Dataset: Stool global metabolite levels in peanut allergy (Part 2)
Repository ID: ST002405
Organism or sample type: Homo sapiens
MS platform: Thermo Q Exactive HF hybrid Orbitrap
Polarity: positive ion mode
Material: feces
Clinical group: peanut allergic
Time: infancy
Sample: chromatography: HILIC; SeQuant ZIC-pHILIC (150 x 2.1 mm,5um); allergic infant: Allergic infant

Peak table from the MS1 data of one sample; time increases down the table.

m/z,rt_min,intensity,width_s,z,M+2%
243.1347,6.16,1.8e5,33,-,-
293.1143,6.16,1.7e5,23,-,-
151.0617,6.16,1.5e5,9,-,-
324.1560,6.16,1.5e5,25,-,-
292.1376,6.16,1.3e5,22,-,-
257.1013,6.16,1.2e5,16,-,-
225.1241,6.16,1.2e5,12,-,-
301.1599,6.16,1.2e5,20,-,-
187.0828,6.18,6.6e5,16,-,-
127.0870,6.18,6.0e5,28,-,-
417.1999,6.18,4.1e5,9,1,-
286.1771,6.18,3.3e5,41,-,-
339.1648,6.18,2.9e5,25,-,-
257.1142,6.18,2.2e5,23,-,-
243.1225,6.18,1.8e5,11,-,-
220.1366,6.18,1.6e5,37,-,-
416.2208,6.18,1.4e5,15,-,-
276.1969,6.18,1.3e5,25,-,-
257.1122,6.21,2.2e5,23,-,-
382.1989,6.21,1.9e5,38,-,-
265.1483,6.21,1.7e5,12,-,-
226.2288,6.21,1.2e5,18,-,-
173.1287,6.21,1.2e5,30,-,-
81.0454,6.24,7.1e5,15,-,-
151.0619,6.24,2.2e5,13,-,-
293.1120,6.24,1.8e5,26,-,-
479.2801,6.24,1.5e5,14,-,-
347.1938,6.24,1.4e5,27,-,-
226.9798,6.24,1.3e5,15,-,-
238.1074,6.24,1.2e5,38,-,-
230.1107,6.24,1.2e5,6,-,-
227.1659,6.26,7.8e5,34,-,-
217.0823,6.26,7.6e5,24,-,-
126.0553,6.26,5.4e5,19,-,-
74.0608,6.26,4.5e5,20,-,-
343.1595,6.26,4.0e5,33,1,-
446.2110,6.26,4.0e5,26,1,-
214.0914,6.26,3.0e5,11,-,-
292.1302,6.26,2.9e5,26,-,-
159.0849,6.26,2.3e5,30,-,-
122.0717,6.26,1.9e5,18,-,-
222.1223,6.26,1.7e5,18,-,-
246.1339,6.26,1.6e5,17,-,-
320.1829,6.26,1.6e5,24,-,-
236.1231,6.26,1.6e5,9,-,-
220.0582,6.26,1.3e5,15,-,-
215.0821,6.26,1.3e5,22,-,-
144.0659,6.28,6.6e5,20,-,-
183.0768,6.28,6.2e5,18,1,-
415.2205,6.28,5.1e5,41,1,-
206.1026,6.28,5.1e5,48,-,-
185.1288,6.28,4.4e5,19,-,-
343.1624,6.28,4.4e5,33,1,-
446.2151,6.28,3.7e5,26,1,-
144.9826,6.28,2.6e5,15,-,-
375.1754,6.28,1.8e5,30,-,-
355.1623,6.28,1.7e5,13,-,-
114.0917,6.31,7.3e5,63,-,-
129.0663,6.31,6.7e5,14,-,-
417.1960,6.31,5.6e5,31,-,-
114.0554,6.31,3.3e5,27,-,-
247.1106,6.31,3.0e5,25,-,-
292.1277,6.31,2.8e5,20,-,-
256.1301,6.31,2.0e5,12,-,-
245.1128,6.31,2.0e5,37,-,-
347.1909,6.31,1.6e5,22,-,-
168.0657,6.31,1.5e5,25,-,-
225.1129,6.31,1.5e5,33,-,-
355.1592,6.31,1.4e5,22,-,-
229.0969,6.34,8.1e5,25,1,-
227.1378,6.34,2.5e5,16,-,-
155.0818,6.34,1.8e5,31,-,-
242.0995,6.34,1.7e5,19,-,-
276.1946,6.34,1.4e5,23,-,-
220.1768,6.34,1.4e5,17,-,-
376.2494,6.37,6.0e5,30,1,-
150.1129,6.37,5.7e5,16,-,-
272.1234,6.37,4.4e5,28,-,-
519.2639,6.37,3.1e5,36,-,-
171.1495,6.37,2.5e5,101,-,-
299.1251,6.37,2.3e5,20,-,-
223.1084,6.37,2.3e5,23,-,-
156.0658,6.37,2.2e5,16,-,-
312.1928,6.37,2.2e5,33,-,-
232.1174,6.37,1.6e5,29,-,-
468.1943,6.37,1.5e5,14,-,-
253.1501,6.37,1.5e5,10,-,-
330.1675,6.37,1.5e5,11,-,-
384.1749,6.37,1.3e5,37,-,-
376.2463,6.40,5.9e5,38,1,-
299.1229,6.40,2.8e5,27,-,-
189.0761,6.40,2.7e5,24,-,-
172.0971,6.40,2.6e5,31,-,-
204.1233,6.40,2.3e5,33,-,-
213.0990,6.40,2.2e5,34,-,-
260.1481,6.40,2.0e5,22,-,-
550.2587,6.40,2.0e5,37,1,-
247.1654,6.40,1.8e5,21,-,-
252.2443,6.40,1.7e5,20,-,-
236.1840,6.40,1.7e5,22,-,-
225.1133,6.40,1.7e5,11,-,-
377.2499,6.40,1.4e5,41,-,-
276.1565,6.40,1.4e5,6,-,-
226.2288,6.40,1.4e5,20,-,-
287.1594,6.40,1.3e5,24,-,-
220.1783,6.40,1.2e5,14,-,-
227.0415,6.42,7.3e5,7,-,-
272.1248,6.42,5.2e5,20,-,-
519.2690,6.42,3.2e5,16,1,-
233.1029,6.42,2.3e5,27,-,-
260.1500,6.42,2.0e5,31,-,-
160.0761,6.42,1.9e5,19,-,-
328.1852,6.42,1.8e5,10,-,-
242.1011,6.42,1.8e5,17,-,-
229.1188,6.42,1.7e5,13,-,-
285.1262,6.42,1.6e5,5,-,-
172.0608,6.42,1.4e5,29,-,-
137.0592,6.42,1.3e5,8,-,-
220.0598,6.42,1.3e5,23,-,-
245.1395,6.42,1.2e5,17,-,-
225.1239,6.42,1.2e5,22,-,-
251.1144,6.45,5.7e5,11,-,-
231.1127,6.48,6.3e5,34,-,-
246.1443,6.48,5.8e5,22,-,-
243.1227,6.48,3.9e5,19,-,-
312.1902,6.48,2.3e5,44,-,-
403.1956,6.48,2.1e5,13,-,-
131.0705,6.48,1.8e5,11,-,-
252.2426,6.48,1.8e5,51,-,-
362.1589,6.48,1.6e5,17,-,-
214.0914,6.48,1.6e5,22,-,-
358.1409,6.48,1.4e5,16,-,-
140.0708,6.48,1.4e5,16,-,-
192.0870,6.48,1.3e5,16,-,-
243.0980,6.48,1.3e5,36,-,-
131.1183,6.48,1.3e5,43,-,-
317.1352,6.48,1.3e5,13,-,-
148.0971,6.50,7.0e5,19,-,-
246.1338,6.50,1.9e5,23,-,-
237.0876,6.50,1.6e5,15,-,-
213.0873,6.50,1.4e5,21,-,-
275.6348,6.50,1.2e5,24,-,-
131.0708,6.50,1.2e5,18,-,-
256.1282,6.53,4.7e5,35,-,-
344.2049,6.53,1.9e5,24,-,-
445.2315,6.53,1.6e5,8,-,-
358.1625,6.53,1.6e5,21,-,-
255.1444,6.55,7.0e5,10,1,-
90.0555,6.55,5.3e5,20,-,-
434.2379,6.55,3.1e5,15,-,-
176.1285,6.55,3.1e5,35,-,-
286.1406,6.55,2.8e5,34,1,-
349.1615,6.55,2.3e5,35,-,-
542.2798,6.55,2.1e5,20,-,-
590.2604,6.55,1.9e5,21,-,-
358.1437,6.55,1.8e5,31,-,-
144.9826,6.55,1.8e5,14,-,-
264.0970,6.55,1.7e5,20,-,-
185.0924,6.55,1.6e5,26,-,-
362.1547,6.55,1.4e5,18,-,-
74.0971,6.55,1.3e5,23,-,-
253.0942,6.58,2.6e5,21,-,-
282.0992,6.58,2.2e5,29,-,-
226.0825,6.58,2.0e5,6,-,-
174.1129,6.58,1.7e5,22,-,-
358.1589,6.58,1.7e5,16,-,-
403.1997,6.58,1.5e5,19,-,-
231.1697,6.58,1.3e5,13,-,-
282.1015,6.61,2.6e5,28,-,-
276.1543,6.61,2.5e5,26,-,-
126.0665,6.61,2.2e5,20,-,-
374.1362,6.61,1.7e5,26,-,-
268.1298,6.63,6.7e5,22,-,-
576.2302,6.63,5.9e5,45,1,-
256.1297,6.63,4.6e5,26,-,-
286.1384,6.63,3.4e5,28,1,-
328.2568,6.63,2.5e5,29,-,-
213.1236,6.63,2.2e5,17,-,-
248.1483,6.63,2.1e5,18,-,-
516.2643,6.63,2.1e5,23,-,-
229.1287,6.63,2.0e5,24,-,-
442.2404,6.63,2.0e5,12,-,-
542.2849,6.63,1.8e5,14,1,-
802.3229,6.63,1.7e5,31,-,-
200.0919,6.63,1.6e5,17,-,-
260.1615,6.63,1.5e5,13,-,-
118.0868,6.63,1.5e5,11,-,-
218.1025,6.63,1.2e5,23,-,-
255.1454,6.66,7.3e5,22,-,-
655.2931,6.66,6.4e5,25,1,-
350.1334,6.66,5.5e5,17,1,-
576.2255,6.66,5.2e5,48,-,-
240.0865,6.66,4.4e5,13,-,-
677.2757,6.66,3.7e5,27,1,-
300.1562,6.66,3.7e5,13,-,-
274.1810,6.66,3.3e5,21,-,-
316.1488,6.66,2.5e5,43,-,-
550.2653,6.66,2.4e5,33,-,-
349.1587,6.66,2.1e5,29,-,-
270.1075,6.66,1.8e5,13,-,-
245.1334,6.66,1.7e5,52,-,-
590.2541,6.66,1.6e5,32,1,-
243.1236,6.66,1.6e5,14,-,-
159.1132,6.66,1.5e5,13,-,-
233.1125,6.66,1.4e5,10,-,-
602.3006,6.66,1.3e5,22,-,-
270.1326,6.69,7.9e5,13,1,-
340.1631,6.69,3.7e5,18,1,-
365.1628,6.69,3.2e5,29,-,-
274.1788,6.69,2.8e5,29,-,-
253.0924,6.69,2.5e5,24,-,-
213.0989,6.69,2.3e5,27,-,-
326.1725,6.69,1.7e5,9,-,-
154.0866,6.69,1.7e5,14,-,-
390.1849,6.69,1.5e5,20,-,-
903.3696,6.69,1.4e5,18,-,-
159.0767,6.72,4.9e5,18,-,-
100.0399,6.72,2.6e5,15,-,-
362.2306,6.72,2.6e5,30,-,-
505.2535,6.72,2.3e5,24,-,-
516.2688,6.72,2.0e5,26,-,-
132.1021,6.72,1.9e5,18,-,-
441.2073,6.72,1.7e5,14,-,-
326.1840,6.72,1.6e5,33,-,-
199.1080,6.72,1.5e5,21,-,-
441.2115,6.72,1.5e5,15,-,-
233.1138,6.72,1.5e5,21,-,-
194.1395,6.72,1.4e5,26,-,-
691.3046,6.72,1.4e5,18,-,-
139.0182,6.72,1.4e5,23,-,-
133.0690,6.72,1.2e5,7,-,-
350.1445,6.72,1.2e5,7,-,-
330.1559,6.75,5.3e5,24,1,-
340.1600,6.75,3.7e5,16,1,-
171.0767,6.75,2.7e5,30,-,-
505.2481,6.75,2.6e5,37,-,-
229.1300,6.75,1.9e5,17,-,-
218.1141,6.75,1.9e5,17,-,-
226.2913,6.75,1.7e5,22,-,-
241.0812,6.75,1.5e5,7,-,-
544.2595,6.78,7.4e5,25,1,-
117.0663,6.78,2.4e5,13,-,-
344.2082,6.78,1.7e5,8,-,-
174.0223,6.78,1.6e5,16,-,-
212.1393,6.78,1.6e5,14,-,-
314.1347,6.78,1.5e5,24,-,-
210.1245,6.78,1.3e5,10,-,-
208.1332,6.78,1.2e5,11,-,-
84.0448,6.81,5.5e5,16,-,-
143.0819,6.81,3.9e5,13,-,-
209.0928,6.81,3.3e5,13,-,-
262.1791,6.81,3.2e5,19,-,-
120.0656,6.81,2.2e5,21,-,-
236.1840,6.81,1.7e5,26,-,-
239.1004,6.81,1.3e5,14,-,-
544.2636,6.83,7.6e5,25,1,-
350.1307,6.83,5.9e5,38,-,-
235.1183,6.83,5.2e5,45,-,-
252.1424,6.83,5.1e5,27,-,-
611.2648,6.83,4.7e5,32,1,-
192.1054,6.83,3.5e5,17,-,-
279.1346,6.83,2.9e5,12,-,-
242.1125,6.83,2.7e5,25,-,-
168.0149,6.83,2.7e5,12,-,-
677.2787,6.83,2.6e5,14,-,-
346.1782,6.83,2.5e5,27,-,-
100.0763,6.83,2.5e5,16,-,-
298.1381,6.83,2.4e5,32,-,-
104.0711,6.83,2.4e5,24,-,-
132.1023,6.83,2.3e5,24,-,-
239.1128,6.83,2.3e5,21,-,-
286.1291,6.83,1.8e5,15,-,-
112.0509,6.83,1.8e5,9,-,-
326.1806,6.83,1.7e5,35,-,-
193.0973,6.83,1.7e5,18,-,-
310.1381,6.83,1.7e5,30,-,-
428.1841,6.83,1.6e5,8,-,-
123.0407,6.83,1.5e5,34,-,-
295.1566,6.83,1.5e5,18,-,-
143.1181,6.83,1.4e5,11,-,-
145.0975,6.83,1.3e5,8,-,-
444.2148,6.85,5.7e5,25,-,-
611.2702,6.85,5.1e5,27,1,-
475.2457,6.85,5.0e5,45,1,-
239.1146,6.85,2.5e5,29,-,-
633.2473,6.85,2.0e5,37,1,-
237.0867,6.85,1.9e5,38,-,-
328.0455,6.85,1.5e5,12,-,-
241.0822,6.85,1.4e5,12,-,-
117.0913,6.85,1.3e5,6,-,-
144.9824,6.85,1.3e5,24,-,-
528.2323,6.85,1.2e5,14,-,-
84.0449,6.88,4.7e5,14,-,-
324.1567,6.88,2.7e5,43,-,-
306.1670,6.88,2.6e5,33,-,-
431.2232,6.88,2.3e5,17,-,-
236.1121,6.88,1.3e5,21,-,-
245.1388,6.88,1.2e5,8,-,-
141.0661,6.90,4.5e5,27,-,-
262.1810,6.90,3.4e5,25,-,-
216.1429,6.90,3.1e5,18,-,-
209.0677,6.90,2.9e5,15,-,-
164.0922,6.90,2.8e5,15,-,-
117.0548,6.90,2.1e5,17,-,-
236.1134,6.90,1.9e5,25,-,-
612.2673,6.90,1.5e5,22,-,-
252.6452,6.90,1.5e5,12,-,-
330.1666,6.90,1.4e5,10,-,-
183.0766,6.90,1.2e5,17,-,-
229.1544,6.93,8.1e5,23,1,-
427.1803,6.93,6.0e5,29,-,-
166.1242,6.93,4.1e5,11,-,-
224.0921,6.93,3.5e5,6,-,-
143.0820,6.93,3.5e5,9,-,-
330.1566,6.93,3.3e5,6,-,-
655.2963,6.93,2.3e5,8,-,-
270.1435,6.93,1.8e5,17,-,-
577.2342,6.93,1.6e5,25,-,-
390.1879,6.93,1.5e5,14,-,-
512.2242,6.93,1.4e5,18,-,-
247.1299,6.93,1.3e5,12,-,-
776.3478,6.93,1.2e5,14,-,-
166.5949,6.93,1.2e5,23,-,-
500.2373,6.96,7.5e5,48,-,-
305.1174,6.96,7.1e5,42,-,-
494.2300,6.96,4.3e5,22,1,-
350.1335,6.96,4.0e5,9,-,-
302.1524,6.96,3.8e5,43,-,-
157.0975,6.96,3.5e5,9,-,-
675.2954,6.96,2.7e5,24,-,-
408.2261,6.96,2.5e5,20,-,-
719.3297,6.96,2.5e5,17,1,-
99.0445,6.96,2.2e5,9,-,-
514.2488,6.96,2.1e5,19,-,-
470.2225,6.96,2.0e5,9,-,-
373.1407,6.96,1.9e5,13,-,-
633.2522,6.96,1.8e5,30,-,-
503.2583,6.96,1.5e5,8,-,-
229.1188,6.96,1.5e5,17,-,-
475.2505,6.98,5.4e5,47,-,-
186.0877,6.98,4.2e5,38,-,-
306.1045,6.98,3.4e5,37,-,-
134.0815,6.98,2.7e5,26,-,-
132.0660,6.98,2.7e5,9,-,-
719.3225,6.98,2.7e5,14,1,-
182.0816,6.98,2.5e5,13,-,-
117.0553,6.98,2.4e5,13,-,-
272.1616,6.98,2.3e5,14,-,-
567.2385,6.98,2.3e5,15,-,-
324.1542,6.98,2.3e5,56,-,-
181.0974,6.98,2.0e5,30,-,-
204.1232,6.98,1.9e5,5,-,-
225.0875,6.98,1.8e5,14,-,-
98.0605,6.98,1.3e5,11,-,-
166.5563,6.98,1.2e5,11,-,-
366.1641,7.00,8.1e5,16,1,-
175.1104,7.00,5.2e5,9,-,-
131.0494,7.00,4.9e5,16,-,-
207.1130,7.00,3.9e5,16,-,-
209.0671,7.00,3.8e5,24,-,-
675.3026,7.00,3.3e5,10,1,-
341.1806,7.00,3.0e5,13,-,-
532.2048,7.00,2.9e5,27,1,-
306.1643,7.00,2.6e5,42,-,-
316.1515,7.00,2.5e5,30,-,-
362.2341,7.00,2.4e5,34,-,-
120.1046,7.00,2.3e5,16,-,-
169.0607,7.00,2.1e5,19,-,-
190.0864,7.00,2.1e5,16,-,-
166.0088,7.00,2.0e5,11,-,-
390.1681,7.00,1.8e5,18,-,-
428.1856,7.00,1.8e5,18,-,-
431.2172,7.00,1.7e5,16,-,-
514.2542,7.00,1.6e5,18,-,-
484.2011,7.00,1.4e5,13,-,-
165.6184,7.00,1.3e5,10,-,-
366.1672,7.03,6.6e5,18,1,-
305.1151,7.03,6.3e5,40,1,-
118.0655,7.03,5.6e5,18,-,-
618.2770,7.03,5.2e5,23,1,-
374.1360,7.03,3.4e5,39,1,-
144.0809,7.03,3.3e5,18,-,-
298.1407,7.03,3.1e5,21,-,-
188.1115,7.03,2.9e5,19,-,-
134.0810,7.03,2.8e5,21,-,-
99.0447,7.03,2.7e5,7,-,-
182.0811,7.03,2.4e5,17,-,-
210.0598,7.03,2.4e5,30,-,-
126.0664,7.03,2.2e5,14,-,-
272.1591,7.03,2.2e5,22,-,-
165.5785,7.03,2.2e5,23,-,-
517.1998,7.03,2.1e5,13,-,-
204.0872,7.03,2.0e5,5,-,-
247.1282,7.03,1.9e5,24,-,-
367.1685,7.03,1.9e5,11,-,-
166.5965,7.03,1.9e5,24,-,-
243.1333,7.03,1.8e5,20,-,-
117.0742,7.03,1.7e5,13,-,-
498.2552,7.03,1.6e5,8,-,-
189.0733,7.03,1.6e5,12,-,-
